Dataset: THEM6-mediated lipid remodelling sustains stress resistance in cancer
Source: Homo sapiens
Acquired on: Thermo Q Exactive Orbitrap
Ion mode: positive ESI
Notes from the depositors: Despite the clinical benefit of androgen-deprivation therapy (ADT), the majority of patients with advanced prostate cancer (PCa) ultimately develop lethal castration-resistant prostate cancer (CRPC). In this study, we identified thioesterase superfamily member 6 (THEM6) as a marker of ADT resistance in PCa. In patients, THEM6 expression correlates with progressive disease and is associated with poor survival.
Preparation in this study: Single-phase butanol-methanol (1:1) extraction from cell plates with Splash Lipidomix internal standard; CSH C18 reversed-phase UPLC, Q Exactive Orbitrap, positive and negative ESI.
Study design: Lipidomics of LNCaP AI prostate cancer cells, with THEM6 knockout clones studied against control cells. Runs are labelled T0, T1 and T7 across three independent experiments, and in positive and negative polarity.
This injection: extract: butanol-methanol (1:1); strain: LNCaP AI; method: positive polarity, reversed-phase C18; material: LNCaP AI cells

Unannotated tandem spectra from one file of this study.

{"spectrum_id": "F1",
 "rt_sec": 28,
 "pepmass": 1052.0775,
 "peaks": [[428.0755, 83], [546.3528, 86], [585.0633, 79], [637.1100, 89], [675.9275, 92], [681.3795, 86], [844.3398, 100]]}

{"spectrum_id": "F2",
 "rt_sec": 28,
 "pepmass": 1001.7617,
 "peaks": [[459.2812, 91], [467.6619, 67], [502.3280, 77], [531.7338, 69], [661.4086, 78], [696.4453, 93], [899.5618, 74], [987.6060, 100]]}

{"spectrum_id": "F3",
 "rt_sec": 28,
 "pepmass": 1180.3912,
 "peaks": [[441.2748, 66], [485.2976, 100], [531.3403, 60], [567.2052, 52], [617.3818, 58], [767.4944, 58]]}

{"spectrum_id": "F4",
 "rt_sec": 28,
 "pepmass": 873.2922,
 "peaks": [[415.2534, 53], [441.2704, 100], [459.2826, 94], [503.3058, 69], [541.1781, 49], [672.7764, 48], [828.5117, 50]]}

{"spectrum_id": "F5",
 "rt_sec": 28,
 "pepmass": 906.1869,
 "peaks": [[415.2555, 94], [503.3088, 70], [529.3254, 98], [541.4067, 68], [672.3142, 78], [899.5518, 100]]}

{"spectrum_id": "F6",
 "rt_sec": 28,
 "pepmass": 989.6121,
 "peaks": [[402.0640, 28], [414.2689, 28], [415.2574, 53], [423.2676, 36], [441.2720, 60], [459.2844, 42], [485.2972, 38], [487.3108, 31], [502.3221, 26], [503.3081, 27], [529.3234, 39], [573.3465, 35], [590.3757, 30], [591.3701, 26], [617.3835, 49], [635.3982, 46], [661.4047, 38], [723.4541, 100], [740.4702, 53], [767.4750, 30], [899.5547, 32], [942.5864, 37], [986.6128, 37], [987.6149, 41]]}

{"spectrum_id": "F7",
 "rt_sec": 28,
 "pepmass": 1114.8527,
 "peaks": [[415.2576, 55], [416.2728, 23], [438.2766, 26], [441.2714, 39], [459.2784, 27], [485.2990, 52], [502.3224, 100], [503.3071, 35], [529.3264, 49], [546.3495, 51], [547.3378, 45], [590.3751, 46], [631.6104, 29], [635.3904, 37], [666.2496, 30], [678.4230, 32], [722.4559, 36], [811.5049, 35], [855.5189, 33], [898.5482, 52], [986.6221, 38], [1004.6109, 34], [1048.6392, 42]]}

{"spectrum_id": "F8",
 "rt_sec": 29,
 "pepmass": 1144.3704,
 "peaks": [[415.2601, 67], [428.0338, 40], [441.2699, 100], [454.4982, 43], [465.2714, 42], [502.3218, 48], [529.3256, 66], [546.3502, 43], [590.3864, 44], [617.3750, 56], [628.1367, 55], [679.4200, 67], [810.5148, 55], [901.5778, 57], [987.5995, 62], [1002.6393, 57]]}

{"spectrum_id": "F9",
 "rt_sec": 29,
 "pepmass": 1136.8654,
 "peaks": [[414.2687, 56], [441.2699, 100], [485.2946, 94], [503.3097, 64], [547.3319, 56], [559.0419, 48], [652.4149, 69], [828.5150, 69], [854.5327, 71], [855.5245, 64], [1004.6295, 91], [1075.6688, 63], [1119.6671, 57]]}

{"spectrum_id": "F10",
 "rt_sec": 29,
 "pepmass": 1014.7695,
 "peaks": [[441.2708, 100], [493.8701, 45], [648.6693, 48], [811.4951, 63], [942.5772, 69], [987.6119, 68]]}

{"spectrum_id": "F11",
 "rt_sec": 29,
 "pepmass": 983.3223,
 "peaks": [[413.0193, 27], [414.2714, 38], [415.2555, 40], [441.2731, 100], [458.3008, 32], [459.2824, 33], [485.2953, 49], [503.3069, 45], [529.3273, 29], [547.3378, 40], [573.3494, 42], [591.3638, 40], [617.3784, 30], [722.4559, 27], [723.4421, 50], [740.4731, 32], [766.4874, 44], [767.4675, 39], [810.5020, 30], [811.4933, 35], [855.5317, 35], [898.5524, 42], [899.5554, 45], [900.5500, 30], [916.5716, 47], [942.5817, 43], [943.5907, 30], [961.6177, 34]]}

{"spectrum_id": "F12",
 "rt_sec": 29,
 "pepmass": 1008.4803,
 "peaks": [[414.2731, 64], [415.2623, 54], [449.0629, 73], [503.3114, 86], [766.4821, 100], [861.1700, 74], [899.5491, 93], [986.5933, 67], [995.1119, 66]]}
